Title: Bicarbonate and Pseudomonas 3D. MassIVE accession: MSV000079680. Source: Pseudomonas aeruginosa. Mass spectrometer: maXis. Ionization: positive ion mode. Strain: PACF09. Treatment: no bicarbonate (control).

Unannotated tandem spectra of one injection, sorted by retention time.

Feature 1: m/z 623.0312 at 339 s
strong (>30%): 367.2069 455.9970 623.0269
medium (5-30%): 157.0318 162.1138 203.0919 205.9688 221.1321 278.0817 287.9514 340.8661 393.9832 394.3857 416.9759 457.9958 460.5176 477.9850 519.5729

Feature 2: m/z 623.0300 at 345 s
strong (>30%): 540.0036 623.0343
medium (5-30%): 128.1446 162.0481 177.1147 191.1735 193.0580 241.9208 287.9563 320.0270 356.0938 415.9700 429.3777 450.9702 477.9948 478.0903 532.8417 541.0079

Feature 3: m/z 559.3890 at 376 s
strong (>30%): 272.2009 288.1938
medium (5-30%): 133.9790 146.0974 172.0756 263.1601 270.1863 271.1823 273.2050 285.0797 289.1992 297.9140 320.1766 331.0479 369.1257 389.1221 403.3419 432.0429

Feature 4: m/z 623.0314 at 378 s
strong (>30%): 145.0134 213.0116 226.0035 251.9785 285.0326 365.9246 370.9112 411.8452 430.9073 455.9887 466.1100 476.8916 506.0427 511.7914 540.0075 558.0232 568.6963 623.0336

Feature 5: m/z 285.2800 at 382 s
strong (>30%): 159.0672 172.0747 175.0612 186.0904
medium (5-30%): 109.1019 130.0638 144.0457 147.0646 153.9065 158.0596 160.0750 162.0538 173.0825 176.0647 186.0542 198.0931 200.1046 214.1211

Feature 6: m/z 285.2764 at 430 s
strong (>30%): 175.0637 186.0553 188.0706
medium (5-30%): 85.0639 105.0673 109.1060 118.0676 121.1042 146.0601 147.0682 159.0681 170.0596 174.0514 176.0673 198.9827 200.0726 213.0665 226.0600

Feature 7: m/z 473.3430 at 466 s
strong (>30%): 473.3435
medium (5-30%): 109.0999 151.1497 159.0635 176.0951 200.1145 220.0960 239.0694 259.1983 260.1657 275.1725 296.9163 299.1881 354.1909 371.3170 373.2233 417.8249 425.3590

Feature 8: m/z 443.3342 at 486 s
strong (>30%): 443.3319
medium (5-30%): 104.0703 110.0278 142.9407 144.0741 164.9991 226.1349 255.1690 268.1288 312.0797 319.0995 319.1954 330.2813 358.0055 371.2097 376.8993 387.1637 431.2414

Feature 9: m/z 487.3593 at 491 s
strong (>30%): 487.3576
medium (5-30%): 105.0744 107.0478 125.0426 161.0904 166.0937 184.0783 184.1214 240.1616 267.0849 267.2019 289.1968 315.1562 339.2899 377.3083 381.1560 405.2679 474.3077

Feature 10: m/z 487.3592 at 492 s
strong (>30%): 487.3620
medium (5-30%): 102.1106 107.0849 114.0908 142.9454 186.0957 213.0898 217.0338 228.9564 287.1944 289.2157 294.2813 295.0832 308.8015 321.1338 349.1177 369.2389 482.8263

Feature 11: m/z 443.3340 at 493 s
strong (>30%): 443.3346
medium (5-30%): 95.0909 121.9984 125.0937 145.0109 147.0816 161.1308 165.1089 173.1243 206.1685 216.1240 221.0701 241.9114 259.1790 261.2600 276.2318 294.1142 343.2226

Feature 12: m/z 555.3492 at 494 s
strong (>30%): 555.3513
medium (5-30%): 159.0008 163.1506 169.0444 184.0729 211.1313 239.1605 287.2336 305.2107 310.3053 317.1673 357.1914 369.3388 385.2213 389.2668 409.2950 410.2945 455.3071

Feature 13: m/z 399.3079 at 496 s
strong (>30%): 399.3080
medium (5-30%): 100.9929 101.0688 109.0645 135.0024 177.1675 183.1705 184.0702 215.1986 229.0714 247.9275 279.2098 283.2432 296.2941 341.2552 357.2799 361.1490 397.2903

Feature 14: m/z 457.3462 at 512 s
strong (>30%): 454.5077 457.3503
medium (5-30%): 83.0900 86.0955 109.1040 138.0519 141.1308 155.1865 159.0885 167.0866 171.1137 227.2534 230.2538 237.1431 254.2902 260.1624 371.7460 454.3405

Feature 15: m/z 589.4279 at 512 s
strong (>30%): 589.4266
medium (5-30%): 124.0776 130.0576 165.0885 177.1120 209.2050 262.9946 280.1107 305.1683 307.1864 309.0670 317.0469 321.2319 322.2405 337.1972 362.2756 372.1768 446.2547

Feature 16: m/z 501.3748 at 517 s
strong (>30%): 501.3751
medium (5-30%): 77.0384 89.0568 106.0854 153.0617 184.0741 199.1453 201.1588 202.0365 236.1675 237.1368 240.0074 254.9434 276.1622 285.0758 327.3578 352.2442 373.8835

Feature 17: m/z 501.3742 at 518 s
strong (>30%): 501.3763
medium (5-30%): 109.0313 125.0915 126.0337 176.1002 187.1519 188.0695 249.1277 269.1647 278.0750 295.1616 319.1562 319.2876 339.7477 370.9951 381.2219 440.4953 445.2473

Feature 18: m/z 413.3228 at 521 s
strong (>30%): 413.3259
medium (5-30%): 101.0708 107.0870 116.1040 121.0671 121.1043 129.0079 147.1130 154.1261 182.0934 189.0331 216.9460 249.7746 329.2779 350.8060 378.2512 396.1959 411.6959

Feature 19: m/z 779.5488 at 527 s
strong (>30%): 184.0726 779.5475
medium (5-30%): 99.1219 153.1603 186.0822 265.2723 356.9421 361.2248 375.3498 390.3030 421.2530 427.2715 440.1620 479.1689 494.5189 494.5543 562.4894 776.5135

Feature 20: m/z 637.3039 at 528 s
strong (>30%): 581.2443
medium (5-30%): 83.0502 117.0935 189.1653 270.1049 312.2448 337.0233 363.2866 381.1989 393.0869 394.0888 470.1292 525.1790 526.1801 581.3212 582.2476 612.3010 637.3010

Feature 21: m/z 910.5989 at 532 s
strong (>30%): 162.0755 575.5030 577.5211
medium (5-30%): 163.0851 305.9754 323.1855 357.9644 406.1932 495.4124 541.1515 576.5104 577.6191 578.5175 606.2125 648.4753 651.4804 765.4738 910.6028

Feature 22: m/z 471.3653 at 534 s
strong (>30%): 471.3642
medium (5-30%): 88.0542 97.0960 109.1019 162.1316 171.0878 173.0930 179.1123 184.0811 188.0723 209.0728 236.1738 247.0427 251.2028 278.1049 390.0281 469.3192 469.3641

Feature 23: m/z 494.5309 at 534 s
strong (>30%): 494.5308
medium (5-30%): 87.1074 101.0748 118.0850 135.1180 168.1109 178.1187 178.9793 179.1362 242.2495 254.1476 256.2752 288.1486 291.0000 321.2158 375.3728 394.4095 445.2854

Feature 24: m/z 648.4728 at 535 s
strong (>30%): 648.4719
medium (5-30%): 104.1027 173.0955 249.9787 265.1026 279.0204 309.2277 310.2317 311.1847 314.2252 337.1988 345.2730 350.2773 375.2955 376.2820 389.0863 644.9008 645.5085

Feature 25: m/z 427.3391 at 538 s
strong (>30%): 324.3259 325.3248 427.3376
medium (5-30%): 135.1202 140.9678 148.0861 168.0772 185.0098 199.0247 262.9913 318.3470 321.2904 324.3797 333.1593 350.0578 373.2227 375.3340 425.2971

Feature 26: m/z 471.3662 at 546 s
strong (>30%): 471.3687
medium (5-30%): 97.1057 109.1040 111.0434 135.0925 164.1449 169.1252 184.0783 223.1734 239.1769 249.1936 268.1353 270.9352 289.1616 415.7915 419.3782 450.5016 469.3690

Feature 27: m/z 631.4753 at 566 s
strong (>30%): 631.4749
medium (5-30%): 120.9709 180.1353 189.0440 193.0249 206.1286 271.9917 277.2206 288.2059 292.0419 321.1758 349.2721 408.0941 418.1133 461.2176 541.4610 606.2757 629.4464

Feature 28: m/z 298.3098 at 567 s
strong (>30%): 298.3102
medium (5-30%): 86.0604 88.0784 102.0901 108.0889 114.1035 116.1264 134.1054 146.0710 160.0652 165.1293 173.0877 183.0790 200.0553 217.1567 280.3135 284.1671 292.0043

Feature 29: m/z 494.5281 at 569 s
strong (>30%): 494.5295
medium (5-30%): 95.0851 97.1018 135.0809 165.1319 173.0903 212.2346 242.2439 243.2519 256.2687 284.9720 303.1860 310.9779 365.2478 409.0582 459.8097 491.3366 492.3125

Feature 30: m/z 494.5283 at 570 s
strong (>30%): 494.5301
medium (5-30%): 85.1006 101.0703 149.0966 188.1295 193.1740 195.0766 242.2517 255.1594 256.2544 270.2798 270.3172 278.1712 282.2706 309.2733 329.0650 351.1187 415.3636
